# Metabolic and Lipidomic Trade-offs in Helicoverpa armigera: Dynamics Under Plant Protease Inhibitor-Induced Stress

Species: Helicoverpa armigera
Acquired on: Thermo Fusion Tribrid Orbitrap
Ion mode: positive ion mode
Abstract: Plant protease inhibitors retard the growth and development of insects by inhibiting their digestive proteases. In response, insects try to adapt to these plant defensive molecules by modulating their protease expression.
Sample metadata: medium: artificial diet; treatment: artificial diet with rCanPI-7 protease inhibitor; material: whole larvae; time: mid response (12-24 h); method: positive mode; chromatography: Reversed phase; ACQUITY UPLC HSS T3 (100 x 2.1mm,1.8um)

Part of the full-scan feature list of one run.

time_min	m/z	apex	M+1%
0.65	497.233	1.5e5	-
0.65	283.050	1.4e5	-
0.65	516.124	1.2e5	-
0.65	324.130	9.5e4	-
0.65	616.166	8.2e4	-
0.65	252.972	7.8e4	-
0.65	239.147	7.6e4	-
0.65	375.127	7.6e4	-
0.65	761.391	7.5e4	-
0.65	585.285	6.5e4	-
0.65	317.098	6.5e4	-
0.65	518.234	5.3e4	-
0.65	357.247	5.1e4	-
0.65	471.161	4.7e4	-
0.65	373.242	4.1e4	-
0.68	281.105	5.8e5	14
0.68	281.007	4.8e5	-
0.68	263.137	2.5e5	-
0.68	241.996	2.5e5	-
0.68	312.190	1.1e5	-
0.68	340.257	1.1e5	-
0.68	260.195	1.0e5	-
0.68	497.259	9.5e4	-
0.68	265.033	9.5e4	-
0.68	274.211	9.4e4	-
0.68	483.073	8.6e4	-
0.68	279.169	8.0e4	-
0.68	403.195	7.7e4	-
0.68	305.064	7.2e4	-
0.68	369.188	7.2e4	-
0.68	301.093	7.0e4	-
0.68	299.253	6.0e4	-
0.68	316.210	5.9e4	-
0.68	342.237	5.8e4	-
0.68	302.148	5.5e4	-
0.68	439.289	5.5e4	-
0.68	369.211	5.4e4	-
0.68	576.347	5.4e4	-
0.68	457.288	5.2e4	-
0.68	256.164	4.7e4	-
0.68	511.352	4.3e4	-
0.71	387.139	6.0e5	14
0.71	784.396	2.4e5	34
0.71	349.160	2.2e5	-
0.71	305.134	1.7e5	-
0.71	288.190	1.4e5	-
0.71	306.212	1.1e5	-
0.71	366.211	8.9e4	-
0.71	443.320	8.9e4	-
0.71	481.276	7.9e4	-
0.71	311.204	7.8e4	-
0.71	267.205	7.4e4	-
0.71	517.205	6.7e4	-
0.71	461.319	6.5e4	-
0.71	417.330	6.0e4	-
0.71	288.201	6.0e4	-
0.71	267.126	5.7e4	-
0.71	357.237	5.1e4	-
0.71	376.221	4.5e4	-
0.74	383.181	6.8e5	17
0.74	554.252	4.5e5	32
0.74	300.191	2.4e5	-
0.74	259.983	1.9e5	-
0.74	459.304	1.9e5	30
0.74	606.277	1.7e5	29
0.74	345.129	1.7e5	-
0.74	592.207	1.6e5	-
0.74	647.390	1.5e5	-
0.74	328.231	1.4e5	-
0.74	570.337	1.3e5	-
0.74	351.200	1.3e5	-
0.74	531.254	1.0e5	-
0.74	566.306	9.6e4	-
0.74	681.374	8.7e4	-
0.74	309.108	8.2e4	-
0.74	746.441	7.6e4	-
0.74	267.178	7.5e4	-
0.74	608.293	7.4e4	-
0.74	473.177	7.3e4	-
0.74	357.129	6.5e4	-
0.74	283.092	6.1e4	-
0.74	285.074	5.9e4	-
0.74	295.092	5.7e4	-
0.74	424.206	5.6e4	-
0.74	272.210	5.5e4	-
0.74	477.233	5.4e4	-
0.74	484.299	5.2e4	-
0.74	431.157	5.1e4	-
0.74	415.278	4.6e4	-
0.74	301.174	4.5e4	-
0.77	516.296	5.9e5	28
0.77	423.283	5.1e5	-
0.77	412.243	4.9e5	19
0.77	479.249	3.5e5	30
0.77	436.205	2.7e5	20
0.77	466.288	2.6e5	20
0.77	498.285	2.4e5	28
0.77	311.123	2.3e5	-
0.77	435.221	2.2e5	-
0.77	439.206	2.0e5	-
